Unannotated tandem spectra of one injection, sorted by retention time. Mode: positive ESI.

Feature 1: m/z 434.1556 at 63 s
{"peakList": [[53.0324, 4], [54.0342, 3], [55.0116, 6], [58.0591, 7], [59.0436, 3], [60.0381, 23], [70.0206, 4], [72.0081, 3], [75.0862, 3], [81.0241, 32], [86.0502, 14], [99.0803, 3], [107.0011, 15], [109.0154, 15], [115.0737, 3], [123.0295, 18], [137.0087, 100], [138.0179, 6], [148.0201, 3], [150.0371, 13], [178.0269, 5], [232.0788, 3]]}

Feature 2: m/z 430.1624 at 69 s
{"peakList": [[53.0329, 9], [55.0110, 14], [56.0436, 19], [57.0270, 6], [58.0587, 25], [81.0249, 38], [84.0345, 6], [84.0723, 3], [86.0482, 2], [101.0579, 2], [107.0006, 10], [109.0173, 19], [113.0575, 2], [136.0258, 2], [137.0085, 100], [138.0111, 5]]}

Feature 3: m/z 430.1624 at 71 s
{"peakList": [[53.0337, 14], [55.0132, 5], [56.0442, 20], [57.0273, 5], [58.0604, 27], [59.0628, 3], [81.0262, 33], [82.0290, 6], [84.0353, 7], [86.0515, 9], [101.0599, 3], [107.0022, 8], [109.0192, 19], [136.0261, 2], [137.0111, 100], [138.0136, 5], [192.0456, 2], [204.0566, 2]]}

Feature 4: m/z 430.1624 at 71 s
{"peakList": [[53.0253, 7], [55.0036, 5], [55.9987, 3], [56.0358, 16], [57.0186, 9], [58.0507, 32], [70.0104, 3], [75.0719, 3], [81.0133, 26], [84.0221, 5], [85.0523, 2], [86.0384, 2], [106.9839, 6], [109.0005, 18], [136.0024, 3], [136.9888, 100], [137.9911, 4], [147.0103, 3]]}

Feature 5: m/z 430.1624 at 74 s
{"peakList": [[53.0427, 8], [54.0453, 2], [55.0213, 14], [56.0542, 17], [57.0368, 7], [58.0685, 29], [65.0409, 3], [72.0854, 2], [75.0974, 3], [81.0396, 39], [82.0426, 4], [84.0504, 4], [84.0869, 3], [86.0660, 5], [107.0189, 14], [109.0367, 27], [136.0467, 4], [137.0340, 100], [138.0370, 5], [140.1252, 4], [204.0892, 3], [233.1100, 3]]}

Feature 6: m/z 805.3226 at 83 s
{"peakList": [[56.0592, 36], [72.0577, 27], [98.1151, 100], [114.1129, 75], [137.0469, 82], [163.0474, 52], [194.1173, 54], [218.1026, 43], [229.1214, 28], [247.1308, 24], [255.0907, 60], [257.1205, 37], [281.0770, 60], [285.1571, 59], [299.1736, 66], [303.1692, 39], [310.1423, 25], [317.1873, 47], [317.2048, 23], [438.2293, 75], [451.2401, 26], [452.2448, 92]]}

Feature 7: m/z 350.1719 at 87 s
{"peakList": [[53.0217, 51], [55.0008, 54], [55.0361, 39], [55.9947, 4], [56.0322, 33], [57.0156, 21], [58.0445, 15], [59.0487, 5], [60.0254, 3], [65.0166, 7], [70.0416, 15], [72.0204, 9], [72.0581, 49], [81.0082, 100], [82.0104, 9], [98.0249, 4], [98.0647, 21], [106.9780, 21], [108.9943, 23], [114.0516, 3], [136.9787, 19], [137.9841, 6]]}

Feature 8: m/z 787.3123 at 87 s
{"peakList": [[72.0568, 40], [114.0530, 25], [136.9819, 61], [162.9677, 50], [176.0128, 33], [192.0030, 32], [193.0363, 30], [217.9914, 100], [219.0250, 25], [220.0050, 31], [244.9970, 36], [245.9763, 36], [254.9622, 50], [256.9903, 41], [280.9347, 70], [285.0132, 97], [299.0223, 41], [302.0348, 77], [303.0201, 33], [438.0053, 46], [439.0036, 26], [452.0197, 65]]}

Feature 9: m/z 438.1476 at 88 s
{"peakList": [[55.9945, 20], [56.0311, 57], [57.0143, 17], [84.0171, 13], [106.9778, 57], [106.9958, 41], [111.0359, 33], [127.0124, 36], [134.9801, 12], [135.9964, 33], [136.9786, 48], [146.9776, 16], [161.9821, 50], [162.9678, 100], [171.0043, 18], [173.9786, 13], [198.9913, 51], [217.9944, 19], [223.9785, 13], [224.9622, 11], [226.9857, 13], [254.9625, 15]]}

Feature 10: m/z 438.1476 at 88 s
{"peakList": [[55.9955, 14], [56.0316, 33], [57.0146, 10], [58.0450, 16], [68.0296, 13], [81.0088, 9], [106.9795, 30], [106.9940, 14], [111.0372, 25], [127.0130, 17], [135.9965, 12], [136.9784, 36], [146.9773, 17], [161.9813, 41], [162.9665, 100], [163.9706, 17], [171.0051, 20], [198.9928, 16], [217.0034, 10], [217.9938, 9], [224.9599, 13], [226.9893, 22]]}

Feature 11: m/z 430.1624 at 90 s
{"peakList": [[53.0213, 6], [54.9988, 5], [56.0307, 10], [57.0163, 3], [58.0467, 32], [59.0296, 4], [75.0686, 2], [81.0068, 30], [84.0169, 5], [85.0543, 3], [87.0257, 3], [101.0395, 5], [106.9773, 6], [108.9930, 11], [109.9949, 5], [113.0332, 3], [122.9993, 3], [135.9903, 4], [136.9791, 100], [137.9821, 4], [164.0221, 3], [191.9999, 4]]}

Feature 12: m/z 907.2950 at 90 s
{"peakList": [[115.0459, 5], [136.9770, 4], [137.9777, 6], [141.0567, 13], [180.0521, 7], [194.0158, 5], [198.0582, 16], [215.0078, 9], [233.0106, 4], [259.0013, 6], [298.0152, 8], [316.0230, 26], [317.0281, 4], [320.9162, 7], [334.0217, 4], [342.0118, 74], [343.0135, 17], [441.9773, 5], [459.9817, 100], [460.9809, 20], [477.9861, 22], [478.9879, 7]]}

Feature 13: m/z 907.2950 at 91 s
{"peakList": [[136.9762, 7], [154.0438, 7], [158.0772, 6], [180.0529, 10], [194.0151, 7], [198.0551, 15], [215.0079, 7], [316.0211, 28], [317.0223, 6], [334.0276, 5], [341.0123, 7], [342.0102, 68], [343.0121, 6], [344.0161, 6], [402.9405, 6], [441.9706, 6], [451.9976, 5], [458.9910, 6], [459.9783, 100], [460.9757, 29], [477.9829, 27], [478.9731, 6]]}

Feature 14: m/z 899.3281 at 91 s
{"peakList": [[56.0306, 15], [72.0584, 12], [84.0161, 14], [98.0656, 12], [136.9806, 33], [194.0229, 13], [202.0015, 14], [217.9943, 27], [219.0203, 10], [244.9945, 11], [254.9635, 18], [280.9403, 15], [285.0106, 15], [302.0374, 13], [303.0188, 31], [316.0476, 10], [394.9778, 12], [437.0082, 12], [438.0071, 100], [439.0089, 30], [452.0179, 61], [453.0219, 20]]}

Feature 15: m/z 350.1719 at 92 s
{"peakList": [[53.0224, 44], [55.0003, 33], [55.0367, 59], [55.9947, 5], [56.0312, 40], [57.0147, 25], [58.0466, 17], [59.0412, 9], [60.0240, 8], [69.0113, 6], [72.0204, 10], [72.0577, 100], [81.0074, 79], [98.0648, 13], [106.9772, 30], [107.9873, 8], [108.9921, 20], [114.0533, 4], [136.9791, 34], [138.9818, 5], [164.0086, 5], [179.0072, 6]]}

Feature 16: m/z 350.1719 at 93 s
{"peakList": [[53.0332, 41], [55.0118, 60], [55.0490, 22], [56.0102, 8], [56.0433, 41], [57.0277, 17], [58.0582, 32], [59.0611, 8], [65.0292, 8], [67.0313, 8], [72.0727, 50], [81.0241, 100], [84.0339, 16], [90.0217, 9], [98.0475, 8], [98.0835, 10], [106.0151, 8], [107.0023, 26], [109.0147, 45], [137.0066, 84], [138.0082, 8], [284.8535, 7]]}

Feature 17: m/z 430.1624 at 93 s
{"peakList": [[53.0332, 16], [55.0113, 8], [56.0435, 12], [57.0267, 8], [58.0576, 19], [68.0409, 2], [81.0239, 29], [82.0251, 3], [84.0340, 3], [84.0694, 4], [85.0650, 2], [86.0492, 2], [91.0420, 2], [107.0007, 5], [109.0165, 25], [137.0077, 100], [138.0102, 6], [140.1030, 2]]}

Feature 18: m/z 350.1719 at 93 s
{"peakList": [[53.0322, 55], [54.0339, 5], [55.0123, 39], [55.0489, 43], [56.0069, 8], [56.0446, 22], [57.0270, 16], [58.0585, 10], [70.0574, 9], [72.0720, 35], [79.0091, 7], [81.0236, 100], [84.0373, 5], [96.0655, 6], [98.0465, 6], [98.0826, 6], [107.0001, 22], [109.0132, 40], [114.0774, 5], [137.0073, 59], [138.0139, 5], [144.0646, 7]]}

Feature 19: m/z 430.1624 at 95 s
{"peakList": [[53.0212, 7], [55.0013, 6], [55.9952, 3], [56.0304, 12], [57.0149, 2], [58.0471, 34], [70.0437, 2], [72.0557, 3], [75.0671, 2], [81.0071, 23], [84.0176, 5], [101.0376, 3], [106.9784, 9], [108.9938, 18], [113.0343, 3], [119.0107, 2], [135.9941, 3], [136.9803, 100], [137.9849, 5], [147.9963, 2]]}

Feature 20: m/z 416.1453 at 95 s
{"peakList": [[53.0214, 40], [54.9997, 26], [58.0476, 11], [70.0409, 9], [81.0064, 56], [82.0086, 8], [98.0248, 7], [104.0154, 12], [106.9776, 21], [108.9942, 22], [122.0163, 6], [123.0046, 68], [124.0092, 6], [126.0616, 6], [135.9940, 6], [136.9793, 100], [137.9813, 11], [150.0046, 56], [162.0023, 6], [177.0102, 9], [177.9899, 10], [204.0108, 7]]}

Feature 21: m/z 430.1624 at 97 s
{"peakList": [[53.0219, 4], [54.9999, 8], [55.9996, 3], [56.0309, 10], [57.0155, 7], [58.0105, 2], [58.0460, 20], [60.0251, 3], [69.0235, 2], [81.0069, 34], [82.0090, 4], [84.0136, 2], [86.0316, 3], [88.0466, 2], [101.0370, 3], [106.9791, 7], [108.9932, 14], [123.0063, 3], [135.9945, 2], [136.9791, 100], [137.9806, 9], [192.0021, 3]]}

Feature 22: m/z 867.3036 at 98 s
{"peakList": [[56.0305, 10], [136.9790, 43], [141.0572, 13], [162.9670, 17], [176.0126, 13], [192.0031, 13], [194.0192, 10], [217.9913, 27], [219.0211, 16], [244.9946, 15], [245.9751, 12], [254.9612, 18], [259.0023, 16], [280.9325, 44], [284.0262, 11], [285.0125, 46], [302.0333, 32], [303.0158, 80], [304.0154, 11], [419.9974, 13], [438.0067, 100], [439.0070, 31]]}

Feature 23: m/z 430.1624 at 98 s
{"peakList": [[53.0212, 10], [55.0003, 9], [56.0314, 25], [57.0152, 7], [58.0467, 30], [59.0488, 2], [70.0418, 3], [75.0666, 3], [81.0072, 31], [84.0166, 11], [86.0315, 5], [93.0384, 2], [106.9771, 11], [108.9926, 15], [109.9965, 4], [135.9717, 3], [135.9908, 4], [136.9804, 100], [137.9815, 10], [141.0543, 2], [146.0117, 3], [164.0172, 3]]}

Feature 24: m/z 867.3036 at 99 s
{"peakList": [[58.0458, 7], [136.9772, 20], [141.0568, 9], [162.9669, 11], [193.0337, 7], [194.0194, 10], [217.9894, 12], [219.0227, 19], [244.9900, 14], [254.9659, 19], [256.9869, 7], [259.0014, 14], [280.9317, 25], [285.0097, 50], [302.0281, 17], [303.0149, 36], [304.0172, 10], [354.9911, 7], [419.9965, 13], [420.9958, 7], [438.0052, 100], [439.0074, 17]]}

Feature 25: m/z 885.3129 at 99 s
{"peakList": [[56.0307, 11], [58.0460, 3], [101.0414, 4], [136.9782, 12], [141.0544, 4], [176.0149, 5], [194.0156, 6], [217.9922, 5], [219.0220, 8], [244.9940, 4], [254.9650, 8], [259.0017, 6], [274.9922, 4], [277.0298, 3], [280.9271, 3], [285.0094, 24], [302.0298, 6], [303.0124, 12], [382.9748, 5], [438.0030, 100], [439.0038, 21], [440.0150, 5]]}

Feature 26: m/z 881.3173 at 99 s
{"peakList": [[72.0561, 22], [98.0289, 21], [136.9784, 66], [137.9807, 19], [162.9676, 23], [176.0135, 18], [194.0169, 20], [217.9906, 29], [219.0193, 18], [254.9633, 44], [280.9326, 48], [285.0099, 32], [299.0218, 24], [303.0154, 64], [316.0452, 19], [337.9733, 16], [363.9453, 17], [437.0106, 22], [438.0038, 100], [439.0122, 21], [452.0143, 65], [453.0118, 21]]}

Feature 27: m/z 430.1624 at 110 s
{"peakList": [[53.0260, 4], [54.0283, 2], [55.0058, 12], [56.0369, 20], [57.0201, 11], [58.0229, 3], [58.0524, 26], [81.0154, 43], [82.0205, 2], [82.0328, 2], [84.0249, 6], [86.0393, 4], [99.0429, 3], [101.0440, 3], [106.9874, 9], [109.0045, 20], [121.0461, 2], [136.9924, 100], [137.9937, 8], [147.0057, 2], [164.0343, 3], [204.0288, 2]]}

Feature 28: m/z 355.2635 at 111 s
{"peakList": [[55.0232, 84], [65.0025, 33], [67.0198, 49], [77.0002, 71], [79.0157, 58], [81.0297, 48], [85.0230, 14], [91.0116, 100], [93.0269, 24], [95.0415, 18], [105.0228, 71], [117.0202, 21], [119.0354, 27], [128.0086, 39], [129.0160, 37], [131.0325, 21], [141.0157, 13], [142.0201, 23], [143.0259, 30], [145.0412, 21], [154.0175, 15], [155.0266, 14]]}

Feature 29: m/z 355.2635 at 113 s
{"peakList": [[55.0480, 100], [59.0428, 12], [65.0320, 13], [67.0449, 73], [77.0295, 54], [79.0458, 46], [81.0624, 19], [91.0426, 77], [93.0600, 46], [95.0754, 18], [105.0571, 40], [115.0404, 22], [116.0441, 16], [117.0555, 22], [119.0714, 35], [128.0460, 28], [129.0541, 43], [131.0706, 18], [141.0535, 14], [142.0607, 20], [143.0705, 16], [157.0783, 11]]}

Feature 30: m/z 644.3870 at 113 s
{"peakList": [[55.0105, 13], [55.0477, 11], [56.0426, 31], [58.0574, 7], [60.0372, 30], [69.0616, 12], [70.0597, 6], [72.0727, 100], [74.0519, 28], [84.0336, 9], [86.0490, 7], [98.0503, 32], [102.0437, 9], [116.0576, 6], [124.0607, 10], [125.0554, 11], [126.0391, 15], [153.0476, 9], [159.0937, 6], [167.0627, 9], [185.0690, 18], [195.0506, 6]]}

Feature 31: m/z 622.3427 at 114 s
{"peakList": [[70.0322, 24], [110.0179, 32], [121.0973, 45], [127.1134, 26], [128.0312, 100], [135.0507, 22], [163.0143, 27], [211.0680, 47], [215.0602, 38], [241.0372, 41], [241.0743, 50], [253.0742, 22], [281.0994, 39], [296.1565, 24], [307.1594, 24], [319.1618, 42], [337.1689, 84], [338.1649, 24], [348.1883, 34], [351.1662, 28], [378.1971, 43], [424.2054, 36]]}

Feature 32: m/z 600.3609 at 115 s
{"peakList": [[54.9981, 9], [55.9918, 17], [56.9765, 19], [57.0124, 31], [58.0117, 5], [59.9870, 30], [66.9948, 6], [72.0235, 100], [74.0023, 30], [83.9862, 12], [97.0202, 5], [101.9995, 11], [110.0255, 6], [111.0029, 6], [125.0202, 6], [127.0620, 20], [136.9797, 11], [161.9921, 7], [162.9822, 8], [182.1234, 15], [210.1281, 11], [218.0416, 9]]}

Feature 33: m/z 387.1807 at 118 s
{"peakList": [[51.0163, 3], [53.0325, 4], [65.0310, 9], [77.0302, 55], [78.0349, 6], [79.0453, 43], [80.0482, 3], [83.0387, 2], [88.0122, 5], [91.0436, 11], [103.0420, 32], [105.0580, 100], [106.0605, 12]]}

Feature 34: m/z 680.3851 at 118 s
{"peakList": [[60.0386, 29], [72.0722, 26], [110.0093, 30], [128.0170, 100], [193.0390, 36], [211.0386, 29], [215.0427, 21], [223.0476, 21], [235.0506, 23], [241.0116, 30], [253.0470, 56], [276.0682, 22], [278.0418, 84], [280.0521, 21], [292.0912, 24], [293.1481, 24], [296.0507, 23], [310.0980, 25], [322.0643, 56], [323.0714, 22], [340.0774, 89], [382.1569, 43]]}

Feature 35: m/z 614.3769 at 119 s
{"peakList": [[55.0633, 17], [56.0597, 30], [57.0426, 16], [57.0804, 84], [60.0551, 67], [68.0617, 9], [69.0814, 17], [72.0944, 100], [74.0738, 56], [84.0588, 15], [86.1115, 56], [102.0746, 9], [114.1112, 8], [125.0898, 9], [127.1356, 16], [137.0916, 8], [143.1043, 12], [153.0929, 8], [154.1866, 11], [182.1867, 39], [210.1870, 27], [251.2183, 9]]}

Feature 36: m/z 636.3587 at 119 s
{"peakList": [[60.0579, 39], [110.0402, 18], [128.0569, 68], [165.0938, 17], [179.0731, 21], [211.1068, 54], [215.1019, 20], [227.1400, 54], [250.1933, 18], [281.1665, 21], [284.1860, 20], [291.2155, 76], [310.1509, 25], [320.2216, 27], [322.1472, 60], [337.2364, 100], [338.2463, 22], [358.2280, 40], [377.2386, 20], [378.2657, 28], [406.2742, 18], [424.2760, 19]]}

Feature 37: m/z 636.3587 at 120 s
{"peakList": [[56.0583, 40], [60.0543, 37], [86.1088, 27], [110.0394, 80], [113.1227, 33], [128.0534, 56], [181.0833, 33], [206.1451, 32], [211.1008, 56], [222.1307, 32], [227.1357, 44], [228.1364, 25], [233.1636, 33], [241.0794, 48], [249.2058, 43], [250.1888, 30], [319.2151, 30], [333.2061, 43], [337.2227, 100], [338.2410, 32], [424.2739, 41], [477.3521, 29]]}

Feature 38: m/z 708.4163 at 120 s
{"peakList": [[56.0613, 27], [95.0757, 35], [110.0382, 42], [128.0515, 100], [185.0845, 24], [310.1811, 26], [319.2469, 48], [322.2471, 31], [345.2771, 47], [363.2850, 79], [365.2651, 49], [391.2830, 32], [392.2901, 26], [406.2978, 29], [409.3034, 80], [410.2955, 27], [434.3040, 29], [460.3104, 27], [478.3278, 25], [478.3485, 25], [479.3310, 26], [496.3470, 45]]}

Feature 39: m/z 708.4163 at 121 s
{"peakList": [[72.0901, 40], [128.0573, 93], [161.0570, 50], [181.0995, 32], [211.1138, 46], [215.0994, 52], [241.1214, 33], [296.1723, 52], [308.2345, 32], [345.2743, 39], [347.2523, 43], [364.2987, 33], [365.2678, 55], [409.2974, 100], [410.2995, 54], [422.2915, 39], [442.2986, 33], [448.3124, 45], [451.3258, 37], [453.3127, 70], [478.3323, 79], [496.3481, 62]]}

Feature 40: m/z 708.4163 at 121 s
{"peakList": [[58.0754, 24], [73.0903, 26], [128.0527, 100], [181.1301, 37], [196.1469, 25], [215.1012, 31], [222.1484, 46], [227.0938, 24], [281.1556, 32], [314.1895, 24], [363.2947, 42], [365.2697, 67], [373.2789, 32], [374.2739, 23], [391.2938, 28], [391.3210, 31], [409.3038, 84], [432.3182, 28], [433.3241, 27], [448.3209, 23], [478.3379, 55], [496.3431, 39]]}

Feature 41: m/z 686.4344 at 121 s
{"peakList": [[55.0478, 9], [56.0422, 14], [60.0371, 42], [67.0474, 5], [72.0727, 56], [73.0560, 6], [74.0516, 100], [81.0594, 8], [86.0857, 20], [87.0916, 5], [93.0574, 5], [95.0743, 7], [114.0744, 6], [121.0868, 9], [124.0593, 5], [125.0537, 11], [143.0686, 5], [147.0598, 6], [159.0928, 6], [163.1278, 8], [236.1687, 6], [264.1624, 8]]}

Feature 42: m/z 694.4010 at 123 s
{"peakList": [[67.0535, 25], [128.0312, 70], [167.0785, 18], [195.0776, 21], [215.0654, 32], [217.0546, 17], [241.1095, 30], [253.0756, 43], [260.0540, 26], [266.0726, 27], [278.0724, 53], [310.0960, 25], [322.1052, 24], [335.1897, 31], [340.1068, 100], [367.2141, 33], [379.2202, 20], [381.1928, 33], [391.1512, 20], [416.2187, 18], [422.2265, 25], [468.2257, 21]]}

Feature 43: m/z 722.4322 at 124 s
{"peakList": [[86.0928, 40], [128.0330, 83], [215.0619, 30], [220.1595, 23], [292.1278, 25], [310.1391, 24], [319.2023, 26], [323.1972, 24], [363.2207, 31], [363.2379, 25], [365.2044, 66], [391.2160, 34], [406.2271, 32], [409.2260, 100], [410.2279, 29], [434.2251, 36], [450.2540, 80], [452.2411, 52], [466.2461, 42], [478.2580, 23], [479.2516, 23], [496.2622, 39]]}

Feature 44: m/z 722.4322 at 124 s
{"peakList": [[128.0304, 100], [195.0297, 25], [197.0514, 36], [215.0625, 24], [328.1447, 25], [338.1265, 25], [347.1970, 29], [360.2170, 18], [363.2212, 32], [365.2041, 33], [391.2194, 38], [409.2302, 53], [410.2277, 39], [416.2101, 23], [433.2460, 21], [448.2336, 27], [452.2364, 41], [466.2443, 44], [478.2455, 23], [478.2687, 20], [496.2604, 55], [497.2606, 21]]}

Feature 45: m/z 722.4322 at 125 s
{"peakList": [[128.0336, 100], [177.1020, 29], [215.0639, 38], [220.0583, 25], [241.1152, 37], [322.1985, 32], [328.1440, 20], [347.1893, 29], [363.2247, 28], [365.1983, 60], [373.2107, 27], [374.2094, 21], [391.2215, 31], [402.2297, 19], [409.2253, 75], [434.2613, 20], [450.2551, 32], [452.2388, 35], [466.2468, 20], [478.2418, 20], [479.2490, 22], [496.2560, 37]]}

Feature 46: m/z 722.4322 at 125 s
{"peakList": [[110.0218, 23], [128.0321, 37], [129.0320, 24], [184.0670, 23], [197.0523, 26], [215.0602, 26], [312.1387, 25], [328.1441, 50], [347.1928, 29], [354.1909, 25], [373.2022, 23], [391.2176, 41], [409.2306, 100], [448.2428, 41], [450.2527, 24], [452.2361, 29], [466.2428, 36], [478.2442, 62], [479.2530, 28], [496.2563, 52], [497.2592, 34], [527.3040, 26]]}

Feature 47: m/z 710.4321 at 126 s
{"peakList": [[128.0315, 100], [197.0495, 38], [198.0529, 25], [293.2215, 24], [324.2153, 46], [346.1360, 27], [349.2369, 23], [365.2339, 80], [367.2254, 75], [388.2294, 30], [393.2316, 72], [394.2367, 25], [397.2181, 23], [408.2370, 23], [411.2414, 81], [424.2357, 27], [434.2626, 30], [436.2463, 26], [454.2376, 35], [462.2525, 50], [480.2618, 64], [498.2782, 47]]}

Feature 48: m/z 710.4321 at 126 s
{"peakList": [[128.0316, 80], [181.0904, 27], [194.0783, 36], [196.0696, 24], [215.0643, 43], [314.1322, 27], [321.2147, 38], [365.2411, 50], [367.2150, 45], [375.2336, 26], [390.2265, 24], [393.2296, 54], [411.2432, 100], [424.2362, 33], [438.2590, 23], [452.2703, 63], [454.2512, 50], [480.2544, 24], [480.2763, 25], [498.2794, 29], [499.2752, 40], [521.3190, 23]]}

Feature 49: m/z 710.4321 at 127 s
{"peakList": [[82.0313, 38], [86.0980, 47], [121.0999, 37], [128.0300, 79], [227.0950, 31], [279.2050, 37], [304.1997, 30], [340.1897, 38], [367.2215, 48], [379.2061, 32], [392.2644, 34], [393.2351, 37], [406.2631, 32], [408.2432, 48], [411.2468, 100], [436.2432, 32], [452.2628, 39], [454.3725, 34], [468.2555, 41], [480.2625, 54], [498.2772, 44], [499.2741, 43]]}

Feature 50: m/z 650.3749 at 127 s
{"peakList": [[110.0185, 46], [128.0320, 70], [147.0554, 44], [179.0398, 41], [211.0694, 94], [215.0685, 64], [227.0985, 41], [241.0766, 59], [278.1682, 33], [293.1508, 41], [303.2100, 43], [310.1306, 36], [315.1338, 37], [319.1946, 74], [326.1804, 34], [335.1850, 45], [347.1966, 50], [365.2026, 100], [376.2249, 38], [390.2065, 33], [404.2145, 32], [422.2163, 91]]}

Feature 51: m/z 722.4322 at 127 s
{"peakList": [[128.0308, 100], [171.1069, 27], [185.0498, 30], [215.0604, 49], [238.1044, 19], [242.0754, 21], [252.1324, 18], [356.1945, 18], [373.2178, 19], [393.2361, 66], [409.2368, 24], [419.2514, 36], [437.2633, 41], [438.2571, 20], [460.2354, 23], [506.2748, 23], [524.2874, 21], [533.3167, 24], [541.3463, 23], [606.3665, 18], [623.3466, 20], [623.3682, 25]]}

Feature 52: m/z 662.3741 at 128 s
{"peakList": [[69.0665, 57], [128.0321, 79], [162.0411, 67], [181.0884, 58], [183.1112, 54], [197.0470, 99], [198.0482, 62], [198.0791, 42], [226.1149, 57], [227.0963, 48], [235.1078, 43], [282.1451, 62], [287.0954, 43], [298.0969, 56], [312.0955, 42], [326.1245, 53], [359.2089, 53], [363.1843, 100], [364.1955, 47], [374.2063, 51], [377.1947, 51], [445.2319, 46]]}

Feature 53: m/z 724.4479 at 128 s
{"peakList": [[86.0965, 19], [128.0329, 56], [185.0570, 15], [215.0630, 20], [241.1114, 23], [321.2186, 20], [349.2025, 23], [365.2373, 54], [367.2185, 45], [368.2229, 21], [393.2309, 17], [411.2456, 100], [412.2460, 39], [424.2375, 17], [436.2383, 32], [452.2759, 22], [454.2508, 18], [462.2564, 17], [480.2644, 21], [480.2849, 22], [498.2786, 56], [499.2820, 26]]}

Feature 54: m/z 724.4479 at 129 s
{"peakList": [[74.0634, 21], [128.0306, 56], [151.0465, 20], [215.0599, 17], [321.2102, 27], [328.1459, 18], [349.2098, 17], [365.2440, 23], [366.2355, 17], [367.2183, 38], [393.2328, 39], [408.2339, 18], [411.2455, 100], [434.2690, 19], [450.2546, 28], [452.2677, 21], [454.2465, 47], [462.2557, 17], [480.2606, 26], [498.2716, 52], [498.2911, 53], [499.2747, 23]]}

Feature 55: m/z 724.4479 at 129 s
{"peakList": [[74.0583, 25], [128.0307, 29], [215.0649, 46], [305.2190, 19], [324.2078, 26], [328.1478, 26], [331.1923, 20], [349.2073, 31], [365.2388, 45], [367.2158, 42], [375.2202, 21], [393.2317, 30], [393.2466, 26], [408.2418, 23], [409.2430, 20], [411.2441, 100], [412.2499, 29], [452.2696, 26], [454.2450, 30], [480.2614, 19], [498.2747, 60], [499.2903, 25]]}

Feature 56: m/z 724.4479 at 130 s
{"peakList": [[86.0947, 20], [128.0293, 67], [164.0586, 20], [215.0611, 74], [241.1163, 20], [306.2010, 27], [321.2175, 26], [366.2426, 19], [367.2157, 45], [393.2298, 31], [393.2468, 19], [411.2442, 100], [422.2580, 26], [424.2270, 20], [434.2580, 31], [452.2700, 26], [454.2471, 45], [454.2798, 21], [462.2609, 20], [498.2741, 50], [499.2766, 62], [611.3439, 19]]}

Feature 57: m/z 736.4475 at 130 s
{"peakList": [[82.0283, 20], [128.0337, 66], [215.0646, 34], [329.1551, 24], [347.2299, 45], [373.2437, 29], [391.2553, 24], [419.2486, 40], [423.2460, 34], [434.2613, 24], [437.2591, 100], [438.2624, 29], [442.2643, 26], [450.2566, 23], [462.2558, 20], [478.2802, 37], [480.2665, 24], [494.2719, 28], [504.3205, 21], [506.2743, 24], [524.2927, 94], [526.3035, 21]]}

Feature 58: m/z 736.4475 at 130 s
{"peakList": [[128.0323, 73], [215.0663, 92], [220.1245, 26], [284.1144, 31], [298.1004, 28], [328.1440, 28], [347.2390, 26], [391.2572, 54], [391.2729, 31], [393.2290, 31], [407.2451, 30], [419.2632, 58], [437.2604, 100], [438.2584, 79], [461.2792, 26], [480.2640, 57], [480.2809, 38], [481.2578, 69], [495.2784, 36], [506.2855, 56], [524.2924, 61], [525.3121, 24]]}

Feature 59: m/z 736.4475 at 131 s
{"peakList": [[128.0285, 24], [143.0746, 26], [196.0728, 19], [197.0515, 18], [208.1002, 19], [215.0615, 23], [288.1837, 20], [296.1125, 42], [332.2082, 21], [363.2344, 25], [393.2261, 26], [394.2312, 19], [418.2489, 20], [419.2525, 46], [434.2533, 19], [437.2620, 100], [480.2637, 33], [506.2995, 24], [524.2926, 57], [525.2953, 20], [605.3568, 19], [624.3851, 20]]}

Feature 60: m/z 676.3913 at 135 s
{"peakList": [[72.0780, 22], [124.0349, 16], [128.0307, 90], [149.0708, 16], [151.0451, 27], [154.0853, 16], [193.0586, 16], [211.0660, 35], [215.0638, 16], [227.0978, 28], [241.0393, 20], [241.0798, 30], [241.1133, 54], [319.1950, 34], [347.1876, 43], [348.1936, 25], [354.1257, 23], [354.2024, 28], [365.2031, 100], [406.2313, 33], [422.2189, 22], [452.2344, 77]]}

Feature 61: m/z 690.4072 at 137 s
{"peakList": [[128.0324, 55], [193.0610, 14], [211.0669, 34], [215.0629, 12], [226.1133, 14], [227.1001, 20], [241.0407, 14], [241.0752, 11], [304.1866, 15], [329.2121, 17], [340.1107, 17], [345.2106, 21], [361.2058, 14], [373.2112, 39], [391.2194, 100], [392.2223, 24], [416.2162, 11], [432.2451, 24], [448.2362, 11], [460.2481, 17], [478.2501, 49], [480.2523, 11]]}

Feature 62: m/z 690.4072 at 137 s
{"peakList": [[56.0471, 19], [128.0296, 61], [211.0683, 40], [215.0633, 28], [227.1013, 48], [241.0462, 37], [281.1064, 17], [310.1399, 42], [329.2143, 20], [340.1119, 34], [340.1838, 28], [345.2148, 25], [361.2029, 30], [373.2088, 32], [391.2209, 100], [392.2242, 19], [404.2139, 20], [416.2227, 17], [432.2490, 23], [448.2367, 30], [460.2316, 22], [478.2522, 49]]}

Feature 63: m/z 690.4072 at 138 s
{"peakList": [[128.0334, 34], [197.0869, 10], [211.0673, 24], [227.0999, 34], [241.0462, 23], [241.0695, 10], [285.1907, 13], [304.1938, 13], [310.1343, 13], [343.1962, 11], [345.2156, 14], [361.2040, 10], [373.2066, 33], [374.2065, 13], [391.2188, 100], [392.2169, 32], [392.2317, 25], [402.2345, 12], [432.2483, 20], [448.2444, 11], [460.2430, 18], [478.2517, 48]]}

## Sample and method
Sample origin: Antarctic bacteria
Acquired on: Agilent QTOF
This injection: treatment: lipopolysaccharide (LPS); medium: CGA
Study: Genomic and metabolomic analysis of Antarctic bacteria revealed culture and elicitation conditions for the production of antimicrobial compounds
